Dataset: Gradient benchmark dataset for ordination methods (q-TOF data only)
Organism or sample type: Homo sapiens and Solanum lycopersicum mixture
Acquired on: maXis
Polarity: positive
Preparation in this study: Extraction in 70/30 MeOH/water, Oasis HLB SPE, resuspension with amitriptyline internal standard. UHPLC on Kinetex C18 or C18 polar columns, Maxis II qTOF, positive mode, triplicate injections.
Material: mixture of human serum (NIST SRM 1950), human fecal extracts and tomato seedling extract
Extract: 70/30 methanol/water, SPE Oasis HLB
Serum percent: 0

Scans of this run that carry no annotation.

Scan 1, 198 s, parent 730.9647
86.097|119, 124.072|79, 129.101|131, 136.077|152, 169.132|999, 170.134|131, 183.151|105, 197.128|609, 198.131|106, 211.150|91, 231.170|322, 288.134|109, 301.163|77, 310.207|157, 318.139|78, 393.215|107, 559.341|91, 730.965|89

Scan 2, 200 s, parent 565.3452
180.102|71, 255.149|188, 287.177|171, 299.167|76, 300.183|110, 315.171|999, 316.174|348, 412.260|188, 413.264|121, 422.244|877, 423.247|350, 424.255|93, 440.248|124, 441.259|315, 442.266|132, 547.325|234, 563.356|83, 565.351|87

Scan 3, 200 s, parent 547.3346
225.139|39, 255.149|31, 271.144|90, 272.151|353, 273.154|75, 297.161|336, 298.168|999, 299.171|226, 300.173|42, 420.229|45, 422.243|591, 423.246|190, 424.249|45, 547.328|351

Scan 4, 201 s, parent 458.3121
110.069|84, 133.067|68, 137.054|81, 138.066|67, 165.093|68, 166.061|221, 178.128|64, 183.147|113, 211.142|235, 223.155|94, 234.122|282, 251.118|85, 251.149|999, 261.128|61, 348.208|85, 364.236|361, 365.245|101, 376.201|237

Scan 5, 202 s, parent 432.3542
131.083|46, 147.113|76, 149.095|37, 159.114|33, 161.130|237, 162.138|45, 255.209|257, 256.216|40, 273.221|693, 274.225|83, 375.157|31, 385.313|41, 412.325|36, 414.282|81, 414.337|999, 415.339|277, 416.330|43, 430.328|80

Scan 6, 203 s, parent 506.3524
123.043|132, 125.058|250, 135.115|122, 151.075|351, 161.133|347, 163.076|190, 165.089|556, 187.149|149, 255.209|484, 256.217|107, 273.222|999, 274.222|374, 399.283|572, 400.295|233, 428.313|249, 429.333|111, 470.320|167, 488.339|154

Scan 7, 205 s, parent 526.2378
107.048|179, 120.077|111, 217.136|102, 227.100|130, 236.107|180, 245.125|73, 247.143|60, 250.120|81, 261.095|64, 291.137|66, 301.159|62, 367.145|999, 368.143|302, 369.150|92, 395.143|200, 396.142|70, 480.236|61, 526.233|728

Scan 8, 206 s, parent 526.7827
120.079|338, 123.041|56, 166.089|99, 169.097|88, 199.111|134, 201.119|75, 217.136|149, 219.152|184, 220.156|54, 227.102|156, 245.128|103, 261.108|56, 274.095|74, 367.144|999, 368.150|244, 395.147|87, 444.391|112, 480.224|80

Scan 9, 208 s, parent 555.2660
123.045|40, 199.108|28, 201.135|28, 213.138|86, 269.143|31, 270.126|29, 283.093|28, 376.211|30, 427.147|29, 482.235|40, 495.243|77, 496.252|57, 511.265|42, 512.264|31, 526.240|28, 539.276|35, 553.245|114, 555.259|999

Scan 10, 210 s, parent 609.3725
166.088|34, 180.101|186, 358.188|66, 359.197|741, 360.203|173, 482.142|63, 484.281|999, 485.282|322, 486.279|48, 609.366|544

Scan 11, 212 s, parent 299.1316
103.052|38, 105.069|216, 107.048|999, 108.052|110, 121.063|65, 133.064|792, 134.069|79, 145.064|374, 149.061|40, 159.080|76, 161.057|45, 217.101|65, 220.088|62, 233.097|32, 235.110|54, 245.096|100, 248.081|71, 263.109|53

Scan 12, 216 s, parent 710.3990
149.058|183, 155.066|244, 180.105|427, 253.120|206, 293.124|401, 294.130|200, 430.204|190, 458.263|281, 460.229|482, 583.342|237, 584.358|188, 585.303|999, 586.311|380, 587.295|186, 622.023|302, 708.380|417, 708.413|422, 708.452|331
